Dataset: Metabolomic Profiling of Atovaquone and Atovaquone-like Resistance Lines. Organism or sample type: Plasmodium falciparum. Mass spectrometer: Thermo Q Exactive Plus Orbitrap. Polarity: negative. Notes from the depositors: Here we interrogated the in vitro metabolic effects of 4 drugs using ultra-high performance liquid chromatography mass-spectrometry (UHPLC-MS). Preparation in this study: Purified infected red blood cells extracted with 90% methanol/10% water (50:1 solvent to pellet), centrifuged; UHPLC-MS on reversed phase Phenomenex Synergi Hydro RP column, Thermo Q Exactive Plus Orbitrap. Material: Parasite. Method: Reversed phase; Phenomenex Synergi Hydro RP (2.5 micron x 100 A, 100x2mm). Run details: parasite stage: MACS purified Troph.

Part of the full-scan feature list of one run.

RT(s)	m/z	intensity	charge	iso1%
1067	499.448	1.4e5	1	28
1067	444.370	9.8e4	1	33
1067	527.443	4.8e5	1	32
1067	314.270	9.4e4	-	-
1068	485.324	6.4e5	1	26
1068	466.329	2.3e5	1	28
1069	485.360	3.4e5	1	28
1069	347.204	1.4e5	-	-
1069	467.296	9.2e4	-	-
1069	278.153	9.0e4	-	-
1069	348.201	2.9e5	1	13
1069	497.433	2.8e5	1	30
1069	317.208	1.8e5	1	15
1069	402.286	1.4e5	1	27
1069	324.179	1.1e5	-	-
1069	257.187	1.1e5	-	-
1070	529.422	2.2e5	1	34
1071	274.166	4.2e5	1	17
1071	471.344	3.5e5	1	28
1071	565.459	3.1e5	1	35
1071	523.375	9.3e4	1	28
1072	272.187	5.8e5	1	16
1072	316.213	5.5e5	1	17
1072	282.172	3.6e5	-	-
1072	264.137	1.9e5	1	15
1072	275.187	1.7e5	1	17
1072	295.203	1.3e5	1	18
1072	316.169	1.2e5	-	-
1072	355.260	1.2e5	1	24
1072	454.329	9.4e4	1	25
1072	297.182	2.4e5	1	16
1072	388.271	2.1e5	1	23
1072	279.208	1.5e5	1	18
1072	268.192	1.0e5	-	-
1072	368.245	1.0e5	-	-
1073	533.394	1.5e5	1	38
1073	452.314	1.4e5	-	-
1074	284.151	1.8e5	1	16
1074	453.442	1.0e5	1	30
1074	439.319	3.1e5	1	30
1074	595.444	1.4e5	1	38
1074	456.344	1.2e5	1	30
1075	294.133	1.1e5	-	-
1075	506.360	9.2e4	1	35
1076	386.255	4.9e5	-	-
1076	469.292	4.5e5	1	24
1076	434.303	4.5e5	1	28
1076	497.324	1.5e5	1	29
1076	284.104	1.5e5	-	-
1076	539.334	1.4e5	1	30
1076	439.282	1.4e5	1	32
1076	322.133	1.4e5	1	14
1076	527.370	1.3e5	-	-
1076	290.158	1.3e5	-	-
1076	261.171	1.1e5	-	-
1076	500.335	1.0e5	-	-
1076	324.122	2.5e5	1	16
1076	436.319	2.2e5	1	24
1076	253.192	1.9e5	1	20
1076	526.386	1.6e5	-	-
1076	413.267	1.6e5	-	-
1076	262.122	1.5e5	-	-
1076	973.548	1.0e5	1	52
1076	580.434	9.9e4	1	38
1076	311.123	9.6e4	-	-
1077	480.344	1.7e5	1	32
1078	525.355	5.0e5	1	30
1078	457.328	4.7e5	1	27
1078	298.943	2.7e5	-	-
1078	387.259	1.0e5	-	-
1078	524.371	2.5e5	1	31
1078	511.339	1.4e5	1	33
1079	272.150	3.6e5	1	10
1079	328.177	1.9e5	1	19
1079	538.350	1.5e5	1	42
1079	529.349	1.0e5	-	-
1080	471.308	6.8e5	1	26
1080	485.323	6.0e5	1	26
1080	274.166	4.2e5	1	14
1080	523.339	3.4e5	-	-
1080	470.324	3.3e5	1	27
1080	485.340	2.2e5	1	23
1080	540.365	2.1e5	1	28
1080	521.323	1.2e5	1	30
1081	452.266	4.3e5	-	-
1081	294.171	3.1e5	1	18
1081	385.271	2.7e5	-	-
1081	260.150	1.7e5	-	-
1081	303.193	1.4e5	-	-
1081	482.360	1.3e5	1	30
1081	330.177	1.2e5	-	-
1081	493.329	1.1e5	1	31
1081	441.298	1.0e5	-	-
1081	345.281	2.3e5	-	-
1081	533.394	2.0e5	1	33
1081	256.228	1.3e5	1	20
1081	317.208	1.0e5	-	-
1083	366.263	2.6e5	1	21
1083	510.391	1.4e5	1	31
1083	512.371	1.3e5	1	30
